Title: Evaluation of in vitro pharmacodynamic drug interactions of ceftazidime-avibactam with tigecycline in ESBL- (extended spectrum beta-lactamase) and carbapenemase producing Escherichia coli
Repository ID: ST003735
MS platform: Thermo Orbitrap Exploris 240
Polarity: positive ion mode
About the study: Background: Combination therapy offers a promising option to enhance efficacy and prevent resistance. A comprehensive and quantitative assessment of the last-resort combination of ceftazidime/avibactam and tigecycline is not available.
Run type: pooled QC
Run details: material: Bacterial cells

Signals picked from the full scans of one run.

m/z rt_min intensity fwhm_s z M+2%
413.225 16.98 1.8e6 7 1 -
132.102 16.99 4.4e6 32 - -
86.096 16.99 2.7e6 20 - -
150.058 16.99 1.6e6 18 - -
90.055 17.01 1.9e6 19 - -
683.823 17.02 1.1e6 16 2 -
284.160 17.02 7.9e5 6 1 -
285.169 17.04 2.5e6 7 1 -
70.065 17.04 1.9e6 39 - -
147.113 17.04 1.6e6 16 - -
266.161 17.04 1.5e6 8 1 -
72.081 17.04 1.5e6 14 - -
508.291 17.04 6.4e5 7 - -
225.127 17.04 5.8e5 14 - -
84.081 17.04 5.1e5 7 - -
156.077 17.05 3.6e6 8 1 -
306.153 17.05 1.4e6 9 1 -
567.335 17.05 7.9e5 6 1 -
322.127 17.05 7.0e5 8 1 -
118.086 17.11 1.9e6 10 - -
166.086 17.13 2.7e6 17 - -
369.199 17.13 5.7e5 8 1 -
491.787 17.17 1.1e6 16 2 -
120.065 17.17 1.0e6 13 - -
132.102 17.22 3.9e6 8 - -
150.058 17.24 1.4e6 7 - -
86.096 17.31 2.5e6 8 - -
150.058 17.39 1.4e6 8 - -
147.113 17.39 1.4e6 11 - -
90.055 17.41 1.6e6 5 - -
404.250 17.41 1.1e6 9 1 -
86.096 17.42 2.5e6 7 - -
132.102 17.45 4.0e6 8 - -
72.081 17.45 1.3e6 11 - -
118.086 17.48 1.9e6 22 - -
86.096 17.50 2.5e6 3 - -
376.255 17.50 6.3e5 23 - -
86.096 17.55 2.6e6 6 - -
166.086 17.55 2.4e6 6 - -
438.271 17.56 1.7e6 16 1 -
72.081 17.56 1.3e6 16 - -
219.639 17.56 9.9e5 16 2 -
86.096 17.59 2.5e6 6 - -
120.065 17.61 1.1e6 5 - -
90.055 17.65 1.8e6 7 - -
118.086 17.67 1.9e6 14 - -
147.113 17.67 1.1e6 6 - -
104.070 17.69 7.9e5 113 - -
120.065 17.70 1.1e6 10 - -
132.102 17.72 3.8e6 9 - -
132.102 17.75 4.2e6 12 - -
70.065 17.75 1.8e6 14 - -
72.081 17.75 1.3e6 7 - -
166.086 17.76 2.6e6 7 - -
90.055 17.76 1.8e6 7 - -
86.096 17.84 2.2e6 19 - -
90.055 17.87 1.9e6 9 - -
118.086 17.87 1.9e6 6 - -
147.113 17.87 1.0e6 6 - -
72.081 17.89 1.2e6 6 - -
120.065 17.89 1.1e6 6 - -
128.070 17.89 5.0e5 22 - -
166.086 17.90 2.6e6 9 - -
118.086 18.00 1.8e6 20 - -
70.065 18.03 1.6e6 4 - -
72.081 18.03 1.2e6 15 - -
90.055 18.15 2.0e6 14 - -
70.065 18.15 1.7e6 25 - -
120.065 18.15 1.2e6 36 - -
132.102 18.17 4.0e6 26 - -
150.058 18.18 1.5e6 121 - -
72.081 18.26 1.1e6 6 - -
86.096 18.30 2.0e6 8 - -
118.086 18.30 1.8e6 8 - -
72.081 18.40 1.1e6 15 - -
132.102 18.43 3.5e6 4 - -
70.065 18.47 1.7e6 25 - -
118.086 18.50 1.7e6 8 - -
86.096 18.52 1.9e6 10 - -
90.055 18.54 1.8e6 11 - -
166.086 18.57 2.7e6 78 - -
86.096 18.58 1.8e6 6 - -
120.065 18.58 1.1e6 31 - -
132.102 18.61 3.7e6 12 - -
104.070 18.61 6.1e5 6 - -
147.113 18.67 7.1e5 9 - -
118.086 18.69 1.7e6 10 - -
76.039 18.71 5.2e5 19 - -
72.081 18.72 1.1e6 16 - -
90.055 18.74 1.8e6 7 - -
104.070 18.74 5.9e5 32 - -
70.065 18.78 1.6e6 10 - -
118.086 18.85 1.6e6 4 - -
60.044 18.85 5.0e5 16 - -
86.096 18.88 1.8e6 12 - -
72.081 18.89 1.1e6 11 - -
118.086 18.91 1.6e6 10 - -
147.113 18.95 6.1e5 6 - -
132.102 18.97 3.5e6 6 - -
60.044 18.98 5.4e5 8 - -
70.065 19.01 1.6e6 8 - -
147.113 19.03 6.5e5 7 - -
72.081 19.06 1.1e6 8 - -
76.039 19.08 5.0e5 12 - -
118.086 19.09 1.6e6 5 - -
120.065 19.09 1.1e6 21 - -
132.102 19.11 3.5e6 14 - -
60.044 19.11 6.3e5 8 - -
72.081 19.14 9.6e5 5 - -
90.055 19.17 1.7e6 5 - -
118.086 19.17 1.6e6 4 - -
122.081 19.20 5.7e6 3 - -
72.081 19.22 9.7e5 9 - -
118.086 19.25 1.6e6 6 - -
76.039 19.25 5.0e5 22 - -
60.044 19.26 7.2e5 7 - -
132.102 19.30 3.4e6 10 - -
90.055 19.30 1.7e6 13 - -
147.113 19.31 5.5e5 13 - -
166.086 19.34 2.6e6 9 - -
86.096 19.34 1.7e6 13 - -
70.065 19.34 1.7e6 23 - -
132.102 19.45 3.3e6 7 - -
90.055 19.45 1.6e6 7 - -
166.086 19.50 2.4e6 6 - -
86.096 19.50 1.6e6 6 - -
150.058 19.53 1.4e6 15 - -
120.065 19.53 1.1e6 11 - -
72.081 19.53 9.9e5 30 - -
122.081 19.56 5.4e6 6 - -
120.065 19.60 1.0e6 6 - -
60.044 19.60 7.4e5 15 - -
90.055 19.62 1.6e6 6 - -
76.039 19.63 5.1e5 7 - -
122.081 19.70 5.1e6 3 - -
132.102 19.71 3.2e6 6 - -
90.055 19.73 1.7e6 17 - -
60.044 19.80 8.2e5 11 - -
